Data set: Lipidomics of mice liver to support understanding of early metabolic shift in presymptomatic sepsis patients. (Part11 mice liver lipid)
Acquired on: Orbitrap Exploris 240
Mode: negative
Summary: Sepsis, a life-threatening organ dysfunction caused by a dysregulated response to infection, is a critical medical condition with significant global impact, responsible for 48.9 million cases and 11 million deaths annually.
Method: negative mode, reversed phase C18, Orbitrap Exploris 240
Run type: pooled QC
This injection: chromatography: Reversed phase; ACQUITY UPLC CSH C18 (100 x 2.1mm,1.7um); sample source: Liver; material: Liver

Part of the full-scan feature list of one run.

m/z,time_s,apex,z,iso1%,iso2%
722.513,465,5.7e5,1,45,11
786.528,468,2.0e6,1,47,-
958.533,468,7.1e5,1,58,19
864.575,468,6.4e5,1,56,20
860.580,469,4.0e6,1,55,16
580.494,469,2.3e6,1,42,8
648.482,469,1.4e6,1,43,9
570.466,469,8.4e5,1,36,33
896.563,470,1.3e6,1,53,14
936.452,470,5.5e5,1,54,-
828.576,470,1.8e7,1,49,14
806.495,470,2.2e6,1,51,17
868.465,470,1.4e6,1,53,21
878.591,470,6.6e5,1,53,18
597.485,470,6.0e5,1,32,-
738.508,471,3.7e7,1,46,12
743.138,471,7.8e5,1,69,67
1478.024,471,5.2e5,1,92,41
773.533,474,8.1e5,1,44,16
249.978,475,1.4e6,-,-,-
235.926,475,9.3e5,-,-,-
239.949,475,5.8e5,-,-,-
225.897,475,5.5e5,-,-,-
836.581,478,7.4e7,1,52,15
888.542,478,6.3e5,1,59,19
966.538,479,1.9e6,1,58,-
826.553,479,1.3e6,1,53,-
904.568,479,4.0e6,1,54,16
202.079,479,2.0e6,1,14,-
1054.148,479,7.6e5,1,40,19
956.230,480,3.1e6,-,-,-
315.075,480,1.5e6,-,-,-
387.097,480,1.4e6,1,30,22
1050.151,481,3.0e6,1,87,-
297.047,481,1.3e6,-,-,-
224.027,481,6.5e5,-,-,-
1021.197,482,6.4e6,1,95,90
1053.150,482,1.4e6,-,-,-
241.056,482,7.5e5,-,-,-
972.554,482,6.7e5,-,-,-
1034.526,482,6.3e5,-,-,-
977.230,482,6.0e5,1,80,72
203.087,482,5.1e5,-,-,-
951.234,482,3.0e7,1,84,81
313.078,482,1.1e7,1,23,-
239.060,482,6.8e6,-,-,-
223.028,482,4.3e6,-,-,-
1040.121,482,1.3e6,1,79,-
957.229,482,1.3e6,1,33,20
240.059,482,8.6e5,1,13,-
461.116,482,8.0e5,-,-,-
1020.221,482,6.4e5,-,-,-
1042.120,483,1.5e6,1,64,-
941.205,484,1.7e6,1,85,110
968.223,485,8.8e5,1,89,78
1019.221,485,7.6e5,-,-,-
832.510,486,2.5e6,1,48,14
764.523,487,4.0e7,1,49,13
887.565,487,2.6e6,1,52,17
894.481,487,1.4e6,1,49,16
797.603,487,2.1e6,1,45,14
773.533,487,6.3e5,-,-,-
833.189,488,2.0e6,1,71,64
789.144,488,1.3e6,1,72,66
743.139,489,1.8e7,1,72,57
862.596,491,1.1e7,1,54,16
852.574,491,1.1e6,-,-,-
930.583,491,9.3e5,1,50,16
854.591,491,6.9e5,1,47,-
869.165,491,6.8e5,1,75,85
947.182,491,5.1e5,1,85,77
714.508,492,5.0e6,1,43,11
810.565,493,4.0e6,1,50,17
828.576,493,3.6e6,1,51,15
880.607,493,1.5e6,1,54,15
567.088,493,7.8e5,1,50,34
667.141,495,8.8e5,1,67,48
746.513,497,1.7e7,1,48,14
876.470,497,8.9e5,1,47,15
814.500,497,1.4e6,1,51,16
790.538,506,1.9e6,1,52,17
840.575,506,6.9e5,1,53,16
740.523,507,8.5e6,1,45,13
808.510,508,7.9e5,1,49,19
870.485,508,5.5e5,1,53,16
772.528,511,2.1e7,1,50,14
840.516,511,1.9e6,1,53,16
902.486,512,1.2e6,1,50,15
970.473,512,6.1e5,1,56,22
908.503,512,5.7e5,1,54,17
812.581,518,7.0e6,1,51,15
880.567,518,8.0e5,1,52,16
764.523,520,1.9e6,-,-,-
748.528,520,1.2e6,1,46,13
765.526,522,9.3e5,1,31,-
838.596,527,3.4e6,1,54,16
816.575,527,6.3e5,1,52,14
790.500,536,2.3e6,1,49,13
852.470,536,1.4e6,1,48,19
920.457,536,7.1e5,1,59,17
858.487,536,6.2e5,1,49,15
722.513,537,2.7e7,1,46,12
854.591,537,8.2e5,1,55,-
788.580,541,2.4e6,1,46,12
775.596,541,8.3e5,1,47,12
878.591,541,1.7e7,1,54,17
946.578,541,1.5e6,1,60,17
1008.549,541,7.5e5,1,73,21
817.157,542,7.9e5,-,-,-
818.158,542,7.1e5,1,80,51
752.523,545,1.7e6,1,51,12
493.242,546,1.2e6,-,-,-
766.539,546,8.7e5,1,49,99
846.547,547,2.6e6,1,47,14
778.560,548,3.3e7,1,46,13
908.517,548,1.4e6,-,-,-
221.025,548,1.2e6,-,-,-
909.521,550,7.0e5,-,-,-
914.534,550,6.7e5,1,41,17
976.505,550,6.5e5,1,55,-
816.516,552,5.4e5,1,48,-
748.528,552,6.0e6,1,48,13
814.596,553,6.0e5,1,47,15
210.950,560,1.9e6,1,1,-
698.513,563,1.2e6,1,45,12
872.563,565,2.6e6,1,49,14
1002.520,565,7.7e5,1,50,19
346.018,565,5.3e5,1,15,-
804.576,567,2.5e7,1,48,13
934.533,567,1.4e6,1,51,17
794.547,567,7.4e5,-,-,-
940.549,567,6.9e5,1,54,18
817.157,570,8.0e5,1,76,64
961.212,571,8.9e5,1,78,68
760.528,573,7.6e5,1,49,13
573.485,577,1.3e6,-,-,-
788.544,578,1.4e6,1,48,-
572.481,579,3.4e6,-,-,-
599.500,579,1.7e6,1,37,9
574.478,579,1.2e6,-,-,-
724.528,579,1.1e6,1,53,12
652.473,579,8.8e5,1,41,12
838.596,579,6.1e5,1,53,18
582.510,580,1.2e7,1,39,9
650.497,580,4.7e6,1,43,9
920.497,581,6.1e5,1,64,-
922.578,582,2.2e6,-,-,-
984.549,583,1.2e6,-,-,-
202.079,583,6.9e5,-,-,-
854.591,583,2.6e7,1,52,16
790.539,583,1.4e7,1,51,15
923.582,585,1.3e6,-,-,-
858.526,585,1.1e6,1,52,-
844.563,585,7.5e5,1,51,-
985.552,585,7.1e5,-,-,-
830.591,586,4.6e6,1,52,15
1052.536,586,5.5e5,-,-,-
803.105,587,9.3e5,1,73,62
880.606,590,1.5e6,1,59,-
219.845,595,5.3e5,-,-,-
1028.536,606,7.4e5,1,57,19
820.563,606,7.9e5,-,-,-
960.549,607,1.3e6,1,56,17
862.596,607,5.6e5,1,56,22
893.155,607,5.4e5,1,88,68
830.591,608,2.3e7,1,50,15
898.578,608,2.4e6,1,54,16
965.195,609,9.1e5,1,94,87
966.565,609,6.9e5,-,-,-
256.955,610,1.6e6,-,-,-
299.002,610,8.4e5,-,-,-
856.606,611,8.6e5,-,-,-
716.523,612,1.5e6,1,44,12
304.914,616,7.2e5,-,-,-
736.528,622,8.0e5,1,45,12
965.488,624,6.4e5,1,34,-
896.496,627,3.1e6,-,-,-
744.139,627,1.7e6,-,-,-
745.138,627,1.4e6,1,49,22
835.529,627,2.6e6,-,-,-
743.139,627,2.3e6,-,-,-
202.079,627,1.5e6,-,-,-
297.047,627,8.0e5,-,-,-
1020.221,627,5.4e5,-,-,-
313.078,628,4.9e6,-,-,-
239.060,628,4.4e6,-,-,-
387.097,628,1.4e6,1,37,-
1043.243,628,1.4e6,-,-,-
1031.248,628,1.2e6,1,41,16
928.513,628,6.9e5,-,-,-
897.500,629,1.6e6,1,32,9
900.521,629,5.4e5,-,-,-
766.539,629,8.6e7,1,48,13
864.506,629,8.0e5,-,-,-
836.533,629,8.0e5,-,-,-
850.500,629,5.5e5,1,81,-
1025.253,630,2.1e7,1,97,93
223.028,630,3.8e6,-,-,-
1015.224,630,1.7e6,1,93,-
314.078,630,1.1e6,-,-,-
315.075,630,7.0e5,1,21,-
240.059,630,6.4e5,-,-,-
1017.223,631,2.0e6,1,66,49
1042.242,631,1.4e6,-,-,-
1094.241,631,6.0e5,-,-,-
880.520,631,5.3e5,1,62,-
834.526,631,5.1e6,-,-,-
1044.241,631,1.2e6,1,65,38
824.497,632,5.8e5,-,-,-
1093.240,633,6.2e5,-,-,-
742.539,633,1.7e6,1,45,13
964.484,633,1.2e6,-,-,-
902.513,633,1.1e6,1,47,-
1116.140,633,6.8e5,1,64,51
1124.170,633,6.8e5,1,103,101
1114.141,633,6.0e5,1,92,-
1106.110,633,5.0e5,-,-,-
1095.217,636,1.8e6,1,99,88
792.553,637,1.6e6,1,55,15
864.612,640,1.9e6,1,54,17
219.845,643,5.8e5,-,-,-
764.581,653,1.4e6,1,49,13
299.002,653,5.9e5,1,9,-
810.526,655,7.2e5,1,46,13
742.539,655,6.1e6,1,48,12
856.607,655,1.7e6,1,51,14
210.950,655,1.4e6,-,-,-
256.955,657,1.3e6,-,-,-
493.242,659,1.0e6,-,-,-
750.544,659,9.7e5,1,52,13
842.530,661,9.0e5,-,-,-
774.544,663,8.3e6,1,51,15
904.501,663,5.6e5,1,54,-
790.596,665,2.1e6,1,47,13
700.528,702,1.3e6,1,45,10
768.554,707,6.0e5,1,51,15
249.978,712,5.0e5,1,7,-
818.531,714,1.2e6,1,47,-
750.544,715,1.0e7,1,47,13
880.501,716,6.6e5,1,52,17
803.628,721,7.3e5,1,48,15
780.554,723,5.9e5,1,51,14
806.591,728,1.5e6,1,47,13
726.544,749,5.1e5,1,47,15
832.607,751,4.6e6,1,50,15
855.659,751,3.0e6,1,54,16
900.594,751,5.8e5,1,53,17
1035.231,752,7.6e5,1,90,81
249.978,754,6.7e5,1,10,-
235.926,754,5.5e5,-,-,-
829.644,755,1.1e6,1,58,17
304.914,771,7.9e5,-,-,-
965.195,784,5.4e5,1,90,84
242.943,790,7.5e5,-,-,-
1178.125,790,7.4e5,-,-,-
1099.271,791,1.8e7,1,101,100
1169.235,791,6.7e6,1,103,105
239.060,791,5.3e6,-,-,-
223.028,791,5.0e6,-,-,-
1091.241,791,4.4e6,1,72,58
202.079,791,4.0e6,1,10,-
1090.243,791,3.8e6,-,-,-
1089.243,791,3.4e6,-,-,-
313.078,791,2.2e6,1,27,18
1116.265,791,2.0e6,1,97,100
858.622,791,9.7e5,1,56,17
387.097,791,8.9e5,1,27,-
203.087,791,8.6e5,-,-,-
241.056,791,5.3e5,-,-,-
1167.258,792,1.4e6,1,89,-
1180.128,792,1.2e6,1,78,78
1190.158,792,1.2e6,1,64,46
1179.128,792,8.4e5,-,-,-
1188.160,792,8.0e5,1,101,-
240.058,792,7.5e5,-,-,-
812.541,792,7.2e5,1,57,19
224.027,792,6.5e5,-,-,-
1071.167,792,5.8e5,1,100,106
1198.188,792,5.0e5,1,59,66
966.196,792,4.0e6,1,91,56
744.554,792,3.9e6,1,45,11
965.195,792,3.9e6,-,-,-
875.144,792,1.5e6,1,86,73
1080.188,792,7.0e5,1,83,51
1003.170,792,5.2e5,1,84,52
636.557,792,5.1e5,1,40,-
1185.734,794,7.0e5,1,70,25
1079.188,794,6.4e5,-,-,-
1012.200,796,5.4e5,1,83,53
1011.200,796,5.3e5,-,-,-
794.570,797,1.5e6,1,52,13
493.242,797,9.6e5,1,30,9
817.645,797,5.3e5,1,49,14
967.194,798,1.8e6,1,59,-
875.685,798,1.1e6,1,48,16
875.145,798,7.0e5,-,-,-
849.670,799,5.3e5,1,58,16
678.559,800,7.7e5,1,48,41
705.578,800,5.3e5,1,48,-
688.588,801,1.3e6,1,49,13
906.634,802,7.1e5,1,63,30
1025.161,804,4.7e6,1,99,97
778.575,804,1.1e6,1,47,15
1141.152,804,9.8e5,1,59,34
1139.154,804,8.0e5,1,93,-
1115.211,804,6.5e5,-,-,-
843.659,805,2.0e6,1,54,16
802.575,805,8.0e5,1,58,18
911.647,805,5.0e5,1,62,-
951.233,806,1.0e6,1,86,82
1011.200,807,1.6e6,1,87,84
862.662,807,5.2e5,1,47,15
965.195,809,5.4e6,1,92,86
1079.188,809,2.0e6,1,91,100
875.145,809,1.9e6,-,-,-
876.145,809,1.7e6,1,89,46
1003.170,809,1.6e6,1,65,43
1002.172,809,1.3e6,-,-,-
1001.172,809,1.3e6,-,-,-
1028.192,809,9.7e5,1,90,78
1024.178,809,6.3e5,-,-,-
951.233,812,4.6e6,1,89,82
1019.221,812,1.6e6,1,90,69
943.203,812,1.1e6,1,64,35
941.205,812,9.4e5,1,85,-
1032.719,813,7.3e5,1,77,25
728.559,813,1.1e6,1,44,11
1109.250,814,1.3e6,1,90,91
965.195,815,5.3e6,1,91,-
968.193,815,2.6e6,1,57,28
875.145,815,2.1e6,1,80,73
803.106,815,5.7e5,1,66,63
1011.200,815,1.5e6,1,74,79
925.662,816,3.8e6,1,56,17
778.575,816,1.7e6,1,44,15
847.645,816,1.0e6,1,72,51
987.632,816,8.6e5,1,62,17
203.087,816,7.1e5,-,-,-
915.631,816,5.0e5,1,81,57
1173.290,817,2.1e7,1,104,110
857.675,817,2.1e7,1,57,16
223.028,817,6.8e6,-,-,-
239.060,817,6.7e6,-,-,-
1243.256,817,5.8e6,1,104,103
313.078,817,3.7e6,1,25,10
1165.260,817,3.3e6,1,78,54
1163.262,817,2.4e6,1,111,-
202.079,817,2.2e6,1,14,-
1190.280,817,1.3e6,1,119,-
993.649,817,1.3e6,1,51,21
240.059,817,8.7e5,-,-,-
224.027,817,8.6e5,-,-,-
1199.287,817,5.8e5,1,96,97
1055.620,817,5.4e5,1,57,24
387.097,817,5.2e5,-,-,-
1241.277,817,1.6e6,1,109,-
297.047,817,8.7e5,-,-,-
225.025,817,7.3e5,-,-,-
241.056,817,7.3e5,-,-,-
1273.208,817,6.8e5,1,94,57
1272.209,817,5.2e5,-,-,-
831.659,818,9.5e6,1,51,15
1264.177,818,6.4e5,1,74,53
967.634,818,5.6e5,1,74,25
899.646,819,1.9e6,1,53,15
1115.211,819,1.7e6,1,104,97
815.178,819,1.2e6,1,75,66
743.139,819,1.2e6,1,69,54
1026.163,819,1.0e6,1,94,64
1025.161,819,1.0e6,-,-,-
1016.725,821,1.7e6,1,63,21
847.646,824,9.4e5,1,51,44
733.543,824,7.5e5,1,51,11
491.359,824,5.4e5,1,33,-
1061.637,824,5.2e5,1,52,18
857.675,825,1.7e7,1,53,16
925.662,825,3.5e6,1,54,18
993.649,825,1.2e6,1,59,19
493.242,825,8.0e5,-,-,-
987.632,825,7.2e5,1,56,18
915.633,825,5.2e5,-,-,-
221.025,825,6.7e5,-,-,-
210.950,825,6.3e5,-,-,-
815.178,826,2.5e6,1,74,64
593.122,826,1.5e6,1,53,36
905.228,826,1.3e6,1,89,78
639.127,826,7.2e5,1,59,45
743.139,826,6.7e5,-,-,-
744.139,826,5.5e5,1,68,32
1019.221,827,1.4e6,1,82,68
941.205,827,7.7e5,1,87,99
703.581,833,2.3e6,1,45,12
690.604,834,1.8e7,1,50,13
680.575,834,8.0e6,1,57,39
758.591,834,5.2e6,1,49,11
707.594,834,4.8e6,1,48,11
804.581,834,9.8e5,1,68,18
732.575,834,1.1e6,1,48,13
677.567,834,5.1e5,1,42,-
664.588,835,6.4e6,1,45,11
